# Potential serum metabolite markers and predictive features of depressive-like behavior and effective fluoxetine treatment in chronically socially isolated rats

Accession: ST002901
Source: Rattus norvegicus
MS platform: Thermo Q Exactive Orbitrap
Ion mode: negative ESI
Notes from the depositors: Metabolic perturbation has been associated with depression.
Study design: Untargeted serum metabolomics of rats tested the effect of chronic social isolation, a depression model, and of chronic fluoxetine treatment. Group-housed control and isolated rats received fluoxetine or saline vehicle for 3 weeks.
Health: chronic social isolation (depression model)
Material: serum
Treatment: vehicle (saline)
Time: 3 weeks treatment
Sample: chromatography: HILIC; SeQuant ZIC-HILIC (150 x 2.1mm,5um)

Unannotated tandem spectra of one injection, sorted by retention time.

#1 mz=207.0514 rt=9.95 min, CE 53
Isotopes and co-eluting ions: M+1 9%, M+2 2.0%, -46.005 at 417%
strong (>30%): 61.421 87.009 110.560 114.911

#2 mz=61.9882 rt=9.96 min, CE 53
strong (>30%): 61.988

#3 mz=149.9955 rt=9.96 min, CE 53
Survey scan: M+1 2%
strong (>30%): 58.030 63.962
medium (5-30%): 78.995 118.099

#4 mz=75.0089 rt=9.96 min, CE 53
strong (>30%): 75.009
medium (5-30%): 51.478 56.020 72.993

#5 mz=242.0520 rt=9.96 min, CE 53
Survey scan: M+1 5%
strong (>30%): 61.988 69.050 118.123 151.126

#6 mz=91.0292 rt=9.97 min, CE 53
strong (>30%): 91.029
medium (5-30%): 53.322 56.589 64.515

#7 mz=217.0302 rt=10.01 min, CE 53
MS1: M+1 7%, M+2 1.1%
strong (>30%): 91.976 113.082 156.124 217.031

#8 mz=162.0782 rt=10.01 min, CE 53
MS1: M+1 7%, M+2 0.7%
strong (>30%): 56.113 67.702 81.232 89.887 105.258 147.114

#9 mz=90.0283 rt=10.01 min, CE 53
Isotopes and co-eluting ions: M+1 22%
strong (>30%): 90.028
weak (<5%): 60.017 72.017 87.945

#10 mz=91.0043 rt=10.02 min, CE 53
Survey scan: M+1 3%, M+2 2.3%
strong (>30%): 62.420 63.395 83.245

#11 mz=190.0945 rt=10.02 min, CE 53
strong (>30%): 75.013 127.078 172.071 190.095
medium (5-30%): 99.056
weak (<5%): 141.943

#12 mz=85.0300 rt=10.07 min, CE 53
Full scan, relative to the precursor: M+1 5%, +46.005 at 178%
strong (>30%): 55.019 57.035 85.030
medium (5-30%): 53.194 81.213

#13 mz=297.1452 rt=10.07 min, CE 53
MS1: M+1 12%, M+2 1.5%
strong (>30%): 181.071 280.885
medium (5-30%): 56.939 87.075

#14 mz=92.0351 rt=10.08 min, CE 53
strong (>30%): 92.035
medium (5-30%): 52.216 52.683 58.700 63.536

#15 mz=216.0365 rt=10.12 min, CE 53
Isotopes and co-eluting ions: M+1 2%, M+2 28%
strong (>30%): 51.860 59.574 72.264 100.251 128.824 135.609 169.347

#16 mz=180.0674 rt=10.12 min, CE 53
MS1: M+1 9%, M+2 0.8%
strong (>30%): 62.538 63.794 71.418 83.593 89.936 93.516 103.328 112.845

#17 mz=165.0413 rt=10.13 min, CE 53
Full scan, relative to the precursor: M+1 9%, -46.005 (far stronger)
strong (>30%): 54.084 60.156 63.111 68.433 71.711 74.117 85.911 123.019 126.385 151.316

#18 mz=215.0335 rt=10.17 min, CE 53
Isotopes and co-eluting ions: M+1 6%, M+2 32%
strong (>30%): 59.014 87.919 147.053 215.033

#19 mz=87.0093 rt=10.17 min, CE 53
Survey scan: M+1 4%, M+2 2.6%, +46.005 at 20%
strong (>30%): 87.009
medium (5-30%): 59.014 72.993
weak (<5%): 68.286 77.765

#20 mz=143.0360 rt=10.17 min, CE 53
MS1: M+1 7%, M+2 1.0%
strong (>30%): 51.489 76.198 76.204 91.975 95.590 114.172 122.986 124.799

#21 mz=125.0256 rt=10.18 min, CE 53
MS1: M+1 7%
strong (>30%): 69.035 88.876 91.977 97.031 125.026

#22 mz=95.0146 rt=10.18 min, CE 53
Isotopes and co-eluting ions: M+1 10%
strong (>30%): 67.019 95.015
medium (5-30%): 50.995

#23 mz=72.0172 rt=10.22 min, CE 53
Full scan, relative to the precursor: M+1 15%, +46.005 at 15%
strong (>30%): 56.713 59.096 62.645 64.627 72.017

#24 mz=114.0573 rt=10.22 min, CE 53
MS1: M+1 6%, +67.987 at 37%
strong (>30%): 114.057
medium (5-30%): 86.034
weak (<5%): 51.939 106.106

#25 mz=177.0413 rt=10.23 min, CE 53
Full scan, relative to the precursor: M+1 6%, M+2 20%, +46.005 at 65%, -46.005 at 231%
strong (>30%): 51.657 52.873 59.014 71.014 76.543 81.706 85.452 102.746 160.811

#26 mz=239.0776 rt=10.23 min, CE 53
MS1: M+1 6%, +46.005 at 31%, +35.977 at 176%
strong (>30%): 59.014 91.972 91.978 129.877

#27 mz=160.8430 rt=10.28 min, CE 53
strong (>30%): 160.843
medium (5-30%): 55.019 59.014 71.014 73.030 85.030

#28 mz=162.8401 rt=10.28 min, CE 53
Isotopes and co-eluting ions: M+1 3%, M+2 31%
strong (>30%): 162.840
medium (5-30%): 90.011 116.901 148.884

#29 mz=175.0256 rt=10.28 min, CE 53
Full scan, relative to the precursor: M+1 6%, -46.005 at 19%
strong (>30%): 87.009
medium (5-30%): 58.058 59.726

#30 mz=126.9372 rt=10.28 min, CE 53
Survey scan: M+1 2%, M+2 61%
strong (>30%): 82.947
medium (5-30%): 52.027 55.472 55.673 59.440 76.384 82.751 83.770 91.974

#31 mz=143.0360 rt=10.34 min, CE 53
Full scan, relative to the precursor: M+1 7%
strong (>30%): 71.014 85.030 91.973 113.920

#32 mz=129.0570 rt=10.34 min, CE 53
strong (>30%): 50.542 51.273 57.909 84.944 91.976

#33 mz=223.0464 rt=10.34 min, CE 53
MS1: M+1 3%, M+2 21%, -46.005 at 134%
strong (>30%): 52.080 54.353 57.772 64.574 65.586 68.777 75.118 76.147 91.973

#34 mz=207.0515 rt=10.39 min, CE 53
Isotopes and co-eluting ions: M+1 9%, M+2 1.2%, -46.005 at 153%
strong (>30%): 53.000 73.029 87.009 195.098

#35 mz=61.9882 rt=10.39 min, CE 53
strong (>30%): 61.988

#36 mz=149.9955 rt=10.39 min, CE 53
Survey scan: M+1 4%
strong (>30%): 91.976 106.006 149.996

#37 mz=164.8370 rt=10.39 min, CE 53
strong (>30%): 164.837
medium (5-30%): 54.358 57.540 91.974 104.309

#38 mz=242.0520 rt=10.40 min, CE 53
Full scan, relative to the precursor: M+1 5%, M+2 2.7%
strong (>30%): 61.988
medium (5-30%): 62.069 103.882 166.193

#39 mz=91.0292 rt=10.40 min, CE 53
strong (>30%): 91.029

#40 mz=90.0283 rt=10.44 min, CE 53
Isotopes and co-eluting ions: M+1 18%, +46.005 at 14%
strong (>30%): 90.028
weak (<5%): 53.338 60.724 78.104

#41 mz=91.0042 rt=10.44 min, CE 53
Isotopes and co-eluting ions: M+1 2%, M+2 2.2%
strong (>30%): 70.243

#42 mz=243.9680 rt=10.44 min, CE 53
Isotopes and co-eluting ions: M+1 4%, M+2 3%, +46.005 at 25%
strong (>30%): 56.130 58.827 70.665 107.840 143.879 145.712 175.025

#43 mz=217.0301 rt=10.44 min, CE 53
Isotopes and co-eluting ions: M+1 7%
strong (>30%): 56.775 89.423 95.840 96.540 100.709 141.780 150.043 161.002 208.255

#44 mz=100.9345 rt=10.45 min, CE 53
strong (>30%): 55.019 59.014 71.014 73.030
medium (5-30%): 83.109

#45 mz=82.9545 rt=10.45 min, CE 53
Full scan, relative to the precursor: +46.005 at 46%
strong (>30%): 82.955
medium (5-30%): 51.271 56.595 59.554 60.381 66.959 72.352

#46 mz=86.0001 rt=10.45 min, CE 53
strong (>30%): 86.000
medium (5-30%): 51.490 52.761 71.828

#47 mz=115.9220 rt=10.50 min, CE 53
strong (>30%): 53.256 70.252 91.974 95.641 109.540

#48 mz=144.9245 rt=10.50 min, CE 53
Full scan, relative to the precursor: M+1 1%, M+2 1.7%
strong (>30%): 59.194 59.659 64.620 92.841 100.459 105.407 131.896 139.671

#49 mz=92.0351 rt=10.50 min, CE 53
strong (>30%): 92.035
medium (5-30%): 55.567 58.326 79.340

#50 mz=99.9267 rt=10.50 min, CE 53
strong (>30%): 56.187 56.361 59.313 67.483 79.577 80.021 85.298 88.065 94.853 94.949

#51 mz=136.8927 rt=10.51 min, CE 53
strong (>30%): 93.035
medium (5-30%): 57.892
